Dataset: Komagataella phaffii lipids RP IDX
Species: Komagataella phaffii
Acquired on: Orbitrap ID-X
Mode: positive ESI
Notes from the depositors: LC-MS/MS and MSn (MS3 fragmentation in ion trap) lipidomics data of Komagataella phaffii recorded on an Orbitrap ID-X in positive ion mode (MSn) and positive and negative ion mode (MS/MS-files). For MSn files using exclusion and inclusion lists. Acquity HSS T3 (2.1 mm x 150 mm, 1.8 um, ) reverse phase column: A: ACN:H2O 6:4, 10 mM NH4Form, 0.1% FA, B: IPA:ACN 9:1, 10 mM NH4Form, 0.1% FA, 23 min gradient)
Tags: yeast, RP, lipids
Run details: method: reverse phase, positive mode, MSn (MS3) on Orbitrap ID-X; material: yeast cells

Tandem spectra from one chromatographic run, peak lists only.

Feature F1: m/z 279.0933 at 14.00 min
m/z 81.0061, 13 | 87.0200, 12 | 144.9150, 7 | 148.9740, 70 | 166.9811, 17 | 189.8740, 6 | 195.1960, 54 | 201.0350, 36 | 204.9330, 10 | 219.2130, 90 | 220.0901, 19 | 223.0520, 100 | 233.2681, 16 | 251.1161, 53.

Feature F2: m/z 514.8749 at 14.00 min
m/z 89.0910, 7 | 106.9980, 29 | 128.8470, 5 | 133.0160, 12 | 149.0730, 7 | 167.0320, 6 | 174.9231, 32 | 199.2310, 10 | 216.9000, 5 | 221.0700, 5 | 226.8910, 38 | 242.7941, 100 | 310.8361, 22 | 497.0930, 7.

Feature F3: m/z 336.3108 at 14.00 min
m/z 80.9681, 5 | 88.9620, 23 | 133.0970, 12 | 151.0720, 100 | 168.2200, 6 | 227.0710, 5 | 294.7501, 10.

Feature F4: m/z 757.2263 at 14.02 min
m/z 90.9500, 18 | 148.9741, 100 | 221.1031, 60 | 225.0360, 21 | 298.9970, 43 | 341.0251, 21 | 355.2320, 45 | 359.0921, 26 | 400.8820, 48 | 401.1990, 25 | 419.0640, 36 | 429.2131, 30 | 443.7450, 25 | 475.1330, 44.

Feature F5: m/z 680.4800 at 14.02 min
m/z 439.1801, 5 | 495.3441, 59 | 551.3361, 52 | 607.5151, 78 | 663.4720, 100 | 663.9521, 10.

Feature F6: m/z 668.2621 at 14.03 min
m/z 148.9440, 40 | 223.0860, 93 | 224.9620, 41 | 280.8560, 31 | 297.0870, 23 | 298.8500, 22 | 299.1951, 26 | 355.0881, 78 | 355.4200, 34 | 359.1110, 27 | 369.0150, 70 | 369.3400, 29 | 371.1650, 100 | 429.0421, 30.

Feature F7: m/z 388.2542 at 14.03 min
m/z 70.9180, 7 | 89.1030, 44 | 111.0430, 34 | 129.0350, 100 | 133.0200, 46 | 147.1240, 46 | 177.0530, 17 | 221.0310, 10 | 258.1551, 7 | 258.9440, 14 | 267.2140, 8 | 327.1730, 13 | 345.9640, 8 | 371.1131, 46.

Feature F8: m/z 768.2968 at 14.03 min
m/z 267.0211, 38 | 281.0510, 25 | 340.9600, 68 | 354.9741, 100 | 371.1810, 84 | 415.1040, 17 | 429.3161, 39 | 445.1331, 83 | 465.1740, 23 | 519.2050, 35 | 557.4680, 17 | 641.8910, 13 | 699.7460, 18 | 751.0580, 13.

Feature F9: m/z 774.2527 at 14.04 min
m/z 149.0510, 50 | 221.0760, 100 | 225.1160, 20 | 239.0590, 34 | 281.0150, 16 | 355.1060, 45 | 358.9180, 18 | 401.0210, 38 | 419.0740, 24 | 428.9710, 17 | 474.9771, 51 | 488.9901, 39 | 563.1100, 47 | 651.2260, 39.

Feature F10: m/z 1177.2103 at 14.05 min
m/z 149.0710, 67 | 221.0241, 81 | 419.0760, 44 | 534.9211, 46 | 670.8980, 74 | 744.8650, 57 | 790.0540, 45 | 791.0580, 60 | 804.9750, 56 | 879.0080, 100 | 893.1170, 55 | 967.2370, 58 | 981.0760, 50 | 1055.1660, 61.

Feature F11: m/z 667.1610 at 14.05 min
m/z 146.9840, 40 | 149.0420, 84 | 207.0400, 21 | 221.1241, 100 | 221.8771, 12 | 225.0310, 32 | 267.0901, 18 | 281.0230, 34 | 284.9970, 19 | 324.8061, 9 | 359.0430, 11 | 401.0300, 69 | 401.6700, 9 | 401.9710, 7.

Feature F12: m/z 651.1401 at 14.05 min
m/z 147.0100, 50 | 149.0550, 73 | 206.9510, 11 | 221.0251, 100 | 225.1540, 17 | 239.0060, 13 | 267.0681, 16 | 281.0360, 32 | 285.0210, 10 | 325.0641, 10 | 341.0211, 30 | 358.9571, 10 | 400.9760, 87 | 402.0341, 23.

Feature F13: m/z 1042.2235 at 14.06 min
m/z 149.0390, 21 | 225.0230, 23 | 281.0320, 21 | 285.0070, 22 | 286.0140, 31 | 302.1671, 21 | 355.0220, 100 | 371.0600, 23 | 430.1620, 21 | 430.9210, 27 | 446.2100, 25 | 669.9300, 24 | 756.9640, 21 | 832.1880, 30.

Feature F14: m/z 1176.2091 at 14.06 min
m/z 148.9750, 40 | 221.1770, 25 | 669.1570, 31 | 669.9790, 20 | 714.7300, 18 | 729.6600, 19 | 744.0310, 31 | 789.8620, 26 | 802.9741, 21 | 876.9450, 26 | 878.1091, 36 | 966.1870, 100 | 980.0080, 20 | 1054.1681, 60.

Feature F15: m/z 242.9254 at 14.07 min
m/z 95.0360, 11 | 106.9901, 100 | 123.1250, 20 | 141.9630, 21 | 159.1950, 10 | 160.0201, 11 | 172.1190, 10 | 173.8800, 14 | 177.9640, 48 | 178.8871, 12 | 183.0960, 15 | 211.2201, 15 | 215.0270, 16 | 217.9630, 10.

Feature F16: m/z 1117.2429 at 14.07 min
m/z 148.8980, 48 | 221.0390, 41 | 223.1090, 37 | 224.9890, 100 | 535.8760, 38 | 668.9081, 44 | 669.9330, 50 | 671.0260, 83 | 685.0690, 46 | 730.9771, 34 | 759.0450, 64 | 819.0400, 40 | 833.0490, 34 | 847.1050, 38.

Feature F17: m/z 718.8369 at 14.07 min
m/z 133.0700, 4 | 172.9621, 6 | 225.1180, 5 | 227.1260, 18 | 242.8730, 100 | 311.0480, 6 | 362.9030, 16 | 365.2271, 5 | 430.8440, 11 | 446.9141, 11 | 447.3410, 4 | 514.8010, 7 | 563.4371, 9 | 603.4920, 11.

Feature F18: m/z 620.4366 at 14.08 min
m/z 87.0151, 13 | 121.1010, 22 | 131.0111, 15 | 132.8960, 42 | 164.9990, 23 | 167.0471, 19 | 177.1430, 24 | 221.1461, 23 | 233.2480, 16 | 239.0490, 17 | 277.3280, 100 | 403.1240, 15 | 491.3440, 26 | 603.3901, 67.

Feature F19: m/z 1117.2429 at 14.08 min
m/z 149.0447, 39 | 167.0552, 59 | 223.0637, 44 | 225.0426, 100 | 239.0951, 53 | 299.0612, 26 | 460.9523, 30 | 534.9709, 25 | 536.9695, 24 | 594.9350, 26 | 596.9386, 37 | 668.9498, 28 | 670.9547, 46 | 686.4612, 21.

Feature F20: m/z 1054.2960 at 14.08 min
m/z 149.1400, 18 | 221.2210, 27 | 225.0320, 20 | 226.9370, 27 | 282.8230, 19 | 298.8130, 31 | 299.1640, 50 | 344.7201, 18 | 355.0100, 100 | 369.0140, 30 | 429.1511, 63 | 541.0690, 14 | 593.6510, 19 | 777.8051, 28.

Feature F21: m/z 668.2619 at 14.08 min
m/z 148.9100, 31 | 221.0580, 18 | 223.0970, 84 | 225.0770, 21 | 281.0740, 38 | 295.0480, 18 | 297.0510, 26 | 298.9580, 38 | 354.9980, 84 | 355.3221, 18 | 369.1870, 100 | 371.0870, 90 | 429.1781, 36 | 445.1000, 16.

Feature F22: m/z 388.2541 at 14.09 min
m/z 89.0740, 27 | 101.0010, 17 | 111.0110, 56 | 129.0480, 100 | 132.9820, 38 | 147.0951, 49 | 172.9111, 13 | 241.1310, 5 | 259.2470, 32 | 283.0951, 7 | 325.0941, 8 | 347.1420, 8 | 370.3980, 5 | 371.2761, 71.

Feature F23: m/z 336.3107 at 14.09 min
m/z 81.0400, 6 | 89.0091, 21 | 133.0561, 10 | 151.0380, 100 | 319.3631, 12.

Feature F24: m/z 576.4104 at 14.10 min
m/z 89.1040, 26 | 133.1090, 22 | 175.1410, 12 | 177.0650, 15 | 219.1820, 9 | 233.1960, 16 | 236.9130, 9 | 277.2380, 82 | 321.2080, 11 | 356.1130, 7 | 453.1110, 10 | 487.2660, 12 | 515.4341, 7 | 559.4901, 100.

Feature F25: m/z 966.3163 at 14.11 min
m/z 221.0910, 12 | 225.0920, 11 | 281.0310, 22 | 284.9820, 27 | 299.1330, 12 | 341.0420, 23 | 355.0230, 100 | 356.0190, 8 | 358.9210, 23 | 371.0291, 19 | 415.0430, 8 | 429.0440, 46 | 445.0640, 12 | 503.0480, 10.

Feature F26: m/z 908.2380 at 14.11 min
m/z 221.2090, 53 | 227.0160, 34 | 269.1551, 22 | 284.9040, 39 | 296.9730, 22 | 299.1190, 25 | 330.1210, 22 | 355.0320, 100 | 356.0560, 41 | 358.9300, 27 | 371.0560, 35 | 402.0890, 25 | 609.9650, 20 | 892.9930, 21.

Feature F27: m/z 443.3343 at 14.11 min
m/z 89.0910, 12 | 121.0360, 14 | 129.1360, 14 | 133.0770, 24 | 164.9951, 29 | 180.9581, 8 | 203.1210, 9 | 209.0161, 12 | 269.1600, 20 | 277.2470, 18 | 314.8250, 7 | 315.1250, 100 | 321.2720, 12 | 427.2531, 80.

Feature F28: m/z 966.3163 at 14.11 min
m/z 235.7580, 6 | 239.0942, 6 | 299.0614, 23 | 355.0696, 100 | 359.0283, 19 | 371.1009, 52 | 373.0797, 6 | 429.0881, 84 | 445.1196, 16 | 466.3806, 6 | 503.1064, 13 | 851.7575, 6 | 898.1730, 6 | 933.1140, 6.

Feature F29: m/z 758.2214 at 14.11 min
m/z 264.9901, 16 | 281.0310, 100 | 299.0521, 21 | 341.0410, 47 | 355.1511, 44 | 414.9791, 30 | 429.0800, 51 | 429.7821, 14 | 503.1111, 88 | 622.0110, 24 | 723.7220, 15 | 740.1710, 58 | 741.3380, 25 | 741.7930, 15.

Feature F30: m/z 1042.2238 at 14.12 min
m/z 149.1620, 46 | 238.9550, 46 | 280.9510, 47 | 285.9590, 55 | 299.1840, 76 | 355.1151, 100 | 356.1190, 57 | 358.8540, 51 | 430.9441, 52 | 609.9291, 58 | 668.9950, 81 | 670.1100, 84 | 832.0521, 93 | 920.1951, 95.

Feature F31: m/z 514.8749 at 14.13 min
m/z 106.9950, 20 | 132.9831, 18 | 158.9241, 13 | 175.0050, 25 | 177.1530, 10 | 186.0260, 12 | 226.8861, 19 | 242.9980, 100 | 252.9050, 11 | 264.9220, 9 | 304.2110, 10 | 310.9550, 21 | 378.9060, 10 | 433.1860, 9.

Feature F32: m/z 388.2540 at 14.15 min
m/z 89.0850, 45 | 101.0690, 7 | 111.0480, 47 | 129.0910, 58 | 133.1120, 53 | 147.0250, 53 | 154.9110, 6 | 176.9980, 19 | 195.1270, 4 | 220.9410, 5 | 241.1230, 5 | 247.2880, 4 | 259.0630, 11 | 371.2160, 100.

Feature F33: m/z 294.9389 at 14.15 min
m/z 90.9611, 100 | 158.9060, 56 | 171.1090, 10 | 172.1290, 12 | 226.8290, 15.

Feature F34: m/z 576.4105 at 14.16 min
m/z 89.0150, 36 | 133.0940, 27 | 165.0410, 20 | 176.9000, 11 | 209.0510, 17 | 253.0770, 9 | 277.0491, 25 | 304.8170, 28 | 419.2341, 10 | 447.2400, 40 | 516.4400, 9 | 533.4900, 9 | 559.4941, 100 | 560.1570, 11.

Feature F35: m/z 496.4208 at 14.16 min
m/z 88.8811, 36 | 133.0370, 33 | 177.0190, 16 | 235.0460, 9 | 239.2291, 8 | 270.8660, 7 | 283.1690, 100 | 283.6970, 10 | 285.3300, 6 | 287.3031, 13 | 305.2110, 6 | 339.1001, 12 | 468.4680, 7 | 479.2980, 44.

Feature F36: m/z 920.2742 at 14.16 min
m/z 149.0520, 12 | 219.0740, 18 | 285.1050, 22 | 293.0630, 33 | 299.2080, 22 | 341.0190, 24 | 355.1760, 100 | 359.0240, 18 | 367.1190, 36 | 371.0860, 38 | 428.9320, 21 | 429.2560, 46 | 440.9570, 24 | 441.7640, 9.

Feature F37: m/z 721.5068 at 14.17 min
m/z 173.1870, 56 | 244.0381, 55 | 284.2990, 56 | 287.3160, 51 | 326.9980, 53 | 350.0020, 51 | 380.8690, 63 | 449.8550, 49 | 474.7190, 57 | 489.5720, 53 | 535.7560, 100 | 567.0430, 73 | 606.6080, 88 | 687.9400, 60.

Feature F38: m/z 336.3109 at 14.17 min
m/z 71.0850, 9 | 88.9270, 31 | 94.9890, 5 | 109.0230, 4 | 123.1040, 5 | 133.0650, 21 | 151.0220, 100 | 171.2010, 5 | 174.8991, 5 | 292.0401, 11.

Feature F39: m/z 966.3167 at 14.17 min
m/z 225.0560, 15 | 238.9700, 6 | 281.2070, 7 | 284.9480, 21 | 298.8730, 13 | 340.7980, 6 | 355.0941, 100 | 358.9410, 26 | 368.8580, 5 | 371.0710, 27 | 386.1561, 8 | 429.0850, 29 | 871.4540, 5 | 889.3730, 5.

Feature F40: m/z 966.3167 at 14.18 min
m/z 99.0972, 12 | 136.0724, 15 | 185.9539, 17 | 355.0701, 100 | 371.1021, 44 | 429.0891, 72 | 445.1196, 35 | 461.6695, 18 | 482.3838, 22 | 595.5142, 19 | 636.8716, 20 | 677.9532, 21 | 833.3848, 20 | 943.6683, 23.

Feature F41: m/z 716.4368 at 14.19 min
m/z 89.0200, 36 | 105.0850, 35 | 133.1221, 31 | 146.8790, 9 | 225.2140, 38 | 227.1561, 11 | 249.1910, 10 | 269.0921, 12 | 491.4241, 14 | 507.2211, 10 | 595.2050, 23 | 601.5070, 10 | 699.4720, 28 | 716.4420, 100.

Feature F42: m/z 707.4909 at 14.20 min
m/z 242.2100, 48 | 242.8670, 47 | 305.3480, 74 | 325.3510, 39 | 342.8750, 44 | 426.4191, 67 | 492.8850, 40 | 495.6610, 56 | 551.3130, 62 | 552.5940, 59 | 607.1480, 54 | 620.2630, 43 | 663.4660, 100 | 664.0760, 60.

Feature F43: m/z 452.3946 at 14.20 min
m/z 85.0490, 11 | 89.0510, 36 | 104.9720, 11 | 131.0670, 8 | 133.1510, 54 | 145.0921, 8 | 148.9700, 6 | 151.1030, 11 | 227.1710, 13 | 239.1420, 100 | 241.1580, 14 | 317.2220, 17 | 435.4570, 33 | 436.3560, 7.

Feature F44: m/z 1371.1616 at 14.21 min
m/z 149.0221, 23 | 221.0410, 29 | 461.0420, 16 | 534.8570, 28 | 669.0411, 27 | 670.9700, 18 | 849.1520, 15 | 938.9291, 16 | 984.9040, 35 | 1072.9810, 41 | 1087.1140, 21 | 1161.0580, 82 | 1193.0591, 18 | 1249.0481, 100.

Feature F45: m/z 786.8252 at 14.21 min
m/z 184.0421, 68 | 185.1410, 19 | 226.9231, 51 | 242.8470, 100 | 285.2251, 22 | 311.1280, 41 | 362.7581, 21 | 378.9740, 21 | 446.3180, 21 | 446.7070, 34 | 447.5490, 23 | 497.5571, 15 | 693.2470, 15 | 769.5260, 18.

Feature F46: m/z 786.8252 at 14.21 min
m/z 431.0930, 12 | 446.9210, 49 | 447.5171, 12 | 498.7740, 14 | 514.8730, 82 | 567.0410, 11 | 582.8411, 67 | 601.5720, 17 | 634.9460, 15 | 650.8300, 92 | 651.2680, 19 | 718.8151, 100 | 769.7081, 15 | 771.2780, 12.

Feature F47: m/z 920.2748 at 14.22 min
m/z 105.0020, 14 | 219.2281, 13 | 223.2100, 21 | 280.9440, 22 | 292.9460, 27 | 299.0750, 10 | 354.9890, 100 | 358.8611, 38 | 367.0831, 32 | 371.0800, 53 | 429.0331, 21 | 445.0880, 36 | 510.6740, 13 | 883.0220, 34.

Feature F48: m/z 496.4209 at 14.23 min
m/z 88.9721, 37 | 105.0970, 23 | 120.9350, 7 | 133.0140, 23 | 151.1160, 10 | 167.9080, 9 | 239.2880, 9 | 271.0301, 29 | 283.1480, 100 | 292.7520, 8 | 344.2960, 17 | 451.2891, 7 | 479.3771, 29 | 480.0211, 12.

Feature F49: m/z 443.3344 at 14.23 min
m/z 88.9410, 12 | 100.9860, 13 | 102.9380, 7 | 111.0260, 12 | 121.0120, 8 | 129.0710, 11 | 133.0700, 14 | 147.0520, 17 | 165.0260, 15 | 177.0391, 16 | 203.0250, 24 | 209.0780, 9 | 315.2050, 51 | 427.3210, 100.

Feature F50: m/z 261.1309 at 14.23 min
m/z 71.0560, 43 | 119.0750, 67 | 132.0540, 57 | 141.9550, 100 | 173.9390, 33 | 178.0390, 28 | 186.0690, 69 | 206.9720, 31.

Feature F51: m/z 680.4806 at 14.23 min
m/z 495.3610, 50 | 551.3831, 55 | 606.9741, 8 | 607.4600, 68 | 608.6670, 7 | 663.5361, 100 | 664.0380, 5.

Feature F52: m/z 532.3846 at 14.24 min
m/z 89.0961, 27 | 133.1460, 19 | 142.8810, 7 | 151.1330, 19 | 164.9311, 21 | 177.1230, 10 | 232.9870, 9 | 277.1801, 59 | 277.8450, 15 | 328.7850, 7 | 403.0070, 10 | 403.3370, 43 | 515.4010, 100 | 516.4271, 7.

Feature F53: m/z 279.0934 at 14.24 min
m/z 82.8781, 1 | 148.9661, 12 | 167.2170, 1 | 173.0700, 1 | 179.2160, 1 | 201.1430, 4 | 219.0860, 12 | 223.0170, 10 | 232.8980, 2 | 237.0770, 1 | 250.8000, 1 | 251.1271, 7 | 261.0750, 1 | 279.0941, 100.

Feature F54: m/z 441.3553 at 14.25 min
m/z 111.0090, 8 | 121.1170, 13 | 131.0190, 12 | 133.0740, 47 | 164.9520, 37 | 175.9631, 8 | 191.0060, 9 | 202.9771, 12 | 269.1770, 15 | 277.1690, 51 | 315.2090, 100 | 317.9990, 11 | 427.0980, 15 | 427.4740, 38.

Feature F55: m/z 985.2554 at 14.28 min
m/z 225.0481, 53 | 283.0730, 33 | 298.8600, 23 | 299.3180, 30 | 301.0830, 33 | 342.9831, 31 | 354.9380, 45 | 355.2420, 39 | 355.9971, 93 | 357.0840, 100 | 358.9040, 81 | 360.9870, 42 | 429.1480, 31 | 431.0750, 54.

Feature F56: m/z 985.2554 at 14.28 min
m/z 299.0601, 47 | 355.0698, 98 | 356.0705, 85 | 357.0674, 100 | 360.0301, 26 | 371.1007, 92 | 372.1016, 86 | 373.0997, 99 | 374.0987, 29 | 429.0879, 60 | 431.0872, 60 | 446.1199, 28 | 447.1191, 31 | 480.5111, 26.

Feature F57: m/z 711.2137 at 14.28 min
m/z 226.8820, 100 | 355.9680, 37 | 401.6610, 58 | 421.9240, 31 | 429.0560, 66 | 440.7771, 73 | 442.0520, 38 | 523.5300, 33 | 623.8140, 36.

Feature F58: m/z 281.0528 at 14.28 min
m/z 59.0120, 47 | 105.0110, 24 | 109.0090, 53 | 119.0200, 24 | 132.0261, 44 | 162.9510, 25 | 193.0770, 26 | 210.9051, 59 | 221.2401, 88 | 223.0620, 44 | 245.0260, 100 | 263.2260, 30.

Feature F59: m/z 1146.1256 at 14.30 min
m/z 148.9830, 74 | 221.2361, 38 | 299.0851, 25 | 460.8670, 37 | 461.8960, 31 | 535.8531, 42 | 595.1000, 31 | 803.7500, 26 | 848.7330, 56 | 850.0320, 100 | 863.9790, 38 | 937.8641, 46 | 1026.0670, 55 | 1114.1910, 41.

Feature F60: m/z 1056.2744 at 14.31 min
m/z 220.9921, 24 | 222.9471, 15 | 224.9660, 17 | 280.9930, 16 | 285.0480, 22 | 299.0510, 25 | 355.0570, 100 | 355.8450, 16 | 359.0930, 42 | 359.9360, 15 | 370.9531, 30 | 371.3651, 15 | 429.0870, 34 | 474.9930, 13.

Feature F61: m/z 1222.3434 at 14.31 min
m/z 281.0201, 27 | 285.1030, 74 | 299.0340, 29 | 300.0710, 24 | 300.8910, 29 | 355.0380, 97 | 356.0920, 100 | 357.0150, 70 | 359.2140, 41 | 359.9790, 20 | 371.0310, 29 | 429.0330, 45 | 430.0740, 26 | 431.0540, 19.

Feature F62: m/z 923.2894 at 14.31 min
m/z 281.0670, 31 | 282.0670, 20 | 284.9810, 44 | 299.1121, 34 | 341.0540, 26 | 354.9750, 100 | 355.9940, 86 | 359.0110, 31 | 370.8241, 48 | 371.2680, 19 | 372.0030, 48 | 429.0561, 16 | 430.0461, 33 | 445.0960, 23.

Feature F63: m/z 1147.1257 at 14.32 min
m/z 149.0721, 25 | 461.9650, 21 | 534.8610, 38 | 535.8710, 18 | 536.9320, 22 | 610.9850, 17 | 670.7950, 25 | 805.0240, 30 | 850.8041, 89 | 865.0960, 25 | 938.9120, 64 | 953.0870, 19 | 1027.0121, 100 | 1114.9800, 55.

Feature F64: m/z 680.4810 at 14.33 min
m/z 439.2610, 4 | 495.2711, 44 | 495.7110, 5 | 551.3470, 62 | 607.4230, 75 | 663.4821, 100 | 664.2271, 4.

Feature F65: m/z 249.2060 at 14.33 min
m/z 56.9481, 20 | 58.9861, 100 | 115.1240, 5.

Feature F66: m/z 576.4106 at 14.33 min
m/z 86.9741, 13 | 89.1270, 49 | 133.0570, 38 | 165.0320, 10 | 176.9741, 18 | 209.0961, 25 | 233.0900, 14 | 259.1700, 9 | 277.1910, 56 | 321.1691, 20 | 326.9111, 11 | 447.1360, 39 | 559.3821, 100 | 559.8821, 38.

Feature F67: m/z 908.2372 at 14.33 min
m/z 148.9870, 84 | 221.0380, 100 | 225.1880, 93 | 226.9601, 82 | 281.0490, 55 | 299.0070, 48 | 355.0331, 62 | 359.2341, 51 | 400.9550, 44 | 414.9471, 74 | 475.1121, 46 | 535.0060, 94 | 609.0200, 96 | 696.9780, 55.

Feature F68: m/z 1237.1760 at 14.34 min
m/z 221.2701, 36 | 281.1260, 33 | 400.8860, 28 | 462.8900, 37 | 536.1431, 37 | 804.9270, 26 | 848.9340, 28 | 850.9120, 31 | 863.8290, 32 | 924.9430, 100 | 953.3120, 26 | 1027.0630, 59 | 1041.2531, 28 | 1115.1240, 28.

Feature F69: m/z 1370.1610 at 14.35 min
m/z 148.9260, 22 | 221.1780, 22 | 225.0230, 22 | 461.8570, 31 | 594.8950, 21 | 595.2560, 20 | 923.7980, 21 | 936.9131, 23 | 984.0120, 30 | 998.0100, 38 | 1057.9830, 27 | 1071.9740, 22 | 1160.0861, 47 | 1248.1150, 100.

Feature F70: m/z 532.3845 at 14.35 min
m/z 88.9540, 41 | 133.1070, 76 | 173.0740, 15 | 176.9840, 21 | 209.1450, 25 | 277.3331, 42 | 314.6811, 14 | 321.0970, 41 | 329.0100, 15 | 359.1701, 38 | 403.1551, 38 | 496.8400, 18 | 515.2120, 100 | 515.5960, 83.

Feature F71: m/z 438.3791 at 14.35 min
m/z 70.9980, 6 | 89.0551, 46 | 133.0380, 40 | 177.0010, 11 | 234.8421, 8 | 239.2050, 100 | 287.2650, 5 | 421.3550, 21.

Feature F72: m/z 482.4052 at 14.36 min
m/z 89.0831, 23 | 133.1230, 33 | 177.0340, 10 | 283.1130, 100 | 465.3760, 23.

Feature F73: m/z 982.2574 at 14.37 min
m/z 149.0446, 14 | 167.0554, 21 | 223.0630, 14 | 225.0430, 23 | 268.9788, 11 | 281.0511, 13 | 285.0096, 100 | 299.0617, 81 | 303.0208, 10 | 324.9875, 8 | 341.0176, 17 | 344.9754, 12 | 355.0701, 99 | 359.0285, 84.

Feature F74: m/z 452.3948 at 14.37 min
m/z 89.0180, 15 | 95.0620, 5 | 105.0530, 10 | 133.0940, 25 | 163.0980, 4 | 175.1060, 7 | 176.9780, 6 | 227.1240, 19 | 239.0401, 100 | 317.1770, 9 | 331.0161, 6 | 408.2320, 4 | 435.7820, 6.

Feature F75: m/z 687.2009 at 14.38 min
m/z 342.0121, 23 | 342.9720, 23 | 355.1371, 24 | 356.0341, 26 | 357.0780, 36 | 358.1201, 38 | 359.0140, 24 | 360.0760, 28 | 361.0020, 30 | 429.0770, 22 | 430.1031, 51 | 431.0920, 72 | 432.1000, 97 | 687.2061, 100.

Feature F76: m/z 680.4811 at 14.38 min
m/z 439.1681, 4 | 495.3170, 46 | 496.2560, 4 | 551.4370, 59 | 552.2111, 4 | 607.4091, 64 | 608.2920, 5 | 663.4830, 100 | 664.0530, 7.

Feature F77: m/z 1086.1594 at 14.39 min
m/z 148.9430, 48 | 221.1071, 55 | 415.1590, 26 | 461.7520, 27 | 535.0120, 26 | 535.7581, 42 | 668.9580, 40 | 743.9320, 34 | 788.9630, 29 | 789.9051, 90 | 802.9560, 30 | 876.9811, 34 | 877.8810, 45 | 966.0340, 100.

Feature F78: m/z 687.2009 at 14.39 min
m/z 91.0570, 55 | 149.0444, 24 | 167.0549, 35 | 225.0424, 34 | 239.0943, 37 | 240.0950, 21 | 285.0091, 23 | 356.0699, 19 | 357.0673, 23 | 358.0677, 24 | 359.0278, 68 | 360.0280, 84 | 361.0256, 100 | 362.0257, 70.

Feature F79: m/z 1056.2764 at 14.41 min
m/z 148.9790, 47 | 221.0230, 100 | 221.9570, 27 | 223.0260, 42 | 224.9630, 60 | 299.0530, 21 | 355.0700, 26 | 356.0180, 19 | 535.0000, 19 | 535.9321, 27 | 549.0630, 26 | 595.8511, 26 | 698.1050, 22 | 772.0590, 34.

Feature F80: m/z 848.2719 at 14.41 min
m/z 149.0571, 63 | 221.2121, 100 | 225.0651, 34 | 238.9240, 22 | 299.1380, 32 | 341.1451, 33 | 355.0291, 60 | 358.8770, 23 | 429.0571, 30 | 460.9261, 41 | 474.9930, 71 | 549.0831, 35 | 562.9650, 29 | 637.1600, 27.

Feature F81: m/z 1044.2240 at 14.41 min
m/z 148.9780, 38 | 221.0180, 35 | 222.9710, 33 | 281.0590, 34 | 284.9700, 39 | 287.0430, 29 | 297.2610, 43 | 298.8830, 32 | 355.0460, 100 | 357.0620, 60 | 370.9940, 33 | 420.0660, 35 | 536.8450, 51 | 670.9661, 30.

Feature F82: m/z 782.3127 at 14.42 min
m/z 184.0871, 17 | 223.2270, 5 | 224.9160, 7 | 280.9100, 11 | 285.0100, 27 | 297.1891, 7 | 298.9070, 7 | 340.9710, 14 | 355.0850, 100 | 359.1640, 21 | 371.1570, 56 | 414.9500, 7 | 429.1761, 29 | 445.0270, 25.

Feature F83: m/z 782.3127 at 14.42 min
m/z 250.8800, 18 | 266.9650, 39 | 281.0780, 42 | 324.9920, 15 | 341.0221, 76 | 355.0890, 87 | 371.1021, 91 | 371.6950, 8 | 429.0771, 67 | 444.8401, 10 | 445.1901, 100 | 503.0960, 15 | 519.1220, 24 | 593.2701, 9.

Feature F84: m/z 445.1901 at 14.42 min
m/z 73.0030, 100 | 90.9600, 9 | 147.1580, 40 | 148.0290, 7 | 148.9321, 69 | 208.0240, 9 | 209.0470, 14 | 225.0200, 22 | 264.9050, 14 | 324.9470, 65 | 340.8531, 28 | 341.2081, 26 | 398.7950, 8.

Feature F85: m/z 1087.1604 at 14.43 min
m/z 149.1070, 46 | 221.1030, 43 | 534.8990, 27 | 535.9291, 21 | 537.0230, 27 | 670.9860, 48 | 744.9880, 21 | 789.9811, 31 | 790.9551, 100 | 804.9250, 55 | 878.0000, 19 | 879.0681, 81 | 893.0930, 26 | 967.0681, 92.

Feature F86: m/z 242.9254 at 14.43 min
m/z 71.0471, 12 | 106.9640, 100 | 109.1330, 19 | 121.1250, 15 | 139.1770, 12 | 140.9150, 13 | 159.8840, 17 | 177.9171, 29 | 190.2440, 16 | 200.9020, 25 | 216.0891, 13 | 219.8861, 25 | 225.2350, 12 | 226.0470, 13.

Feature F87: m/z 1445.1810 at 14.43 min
m/z 158.9780, 19 | 298.9700, 19 | 536.0310, 16 | 596.0960, 16 | 654.9130, 19 | 668.8540, 18 | 924.0450, 27 | 938.9420, 16 | 984.7510, 34 | 1057.8650, 36 | 1058.9940, 66 | 1146.7781, 36 | 1235.0420, 100 | 1322.9801, 33.

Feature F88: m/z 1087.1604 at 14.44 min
m/z 167.0552, 11 | 221.0842, 14 | 239.0948, 31 | 670.9542, 16 | 743.9739, 11 | 744.9727, 26 | 790.8873, 15 | 804.9398, 25 | 877.9600, 16 | 878.9579, 70 | 893.0103, 24 | 966.0298, 12 | 967.0289, 100 | 1055.0994, 25.

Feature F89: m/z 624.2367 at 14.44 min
m/z 149.0250, 18 | 167.0230, 9 | 216.8450, 12 | 220.8550, 14 | 221.1660, 98 | 225.0590, 54 | 226.8810, 20 | 238.8270, 32 | 239.2320, 13 | 281.0130, 12 | 295.0821, 100 | 299.0590, 29 | 369.0460, 73 | 428.9691, 8.

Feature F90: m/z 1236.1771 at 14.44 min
m/z 460.9991, 73 | 536.0230, 48 | 595.9530, 35 | 803.0250, 40 | 803.8740, 44 | 849.8260, 84 | 923.8770, 44 | 937.0941, 54 | 937.9921, 45 | 1025.1890, 36 | 1025.9360, 100 | 1026.3231, 40 | 1100.0010, 32 | 1114.1530, 57.

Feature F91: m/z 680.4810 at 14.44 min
m/z 495.3181, 44 | 551.3621, 51 | 607.4100, 71 | 663.5391, 100.
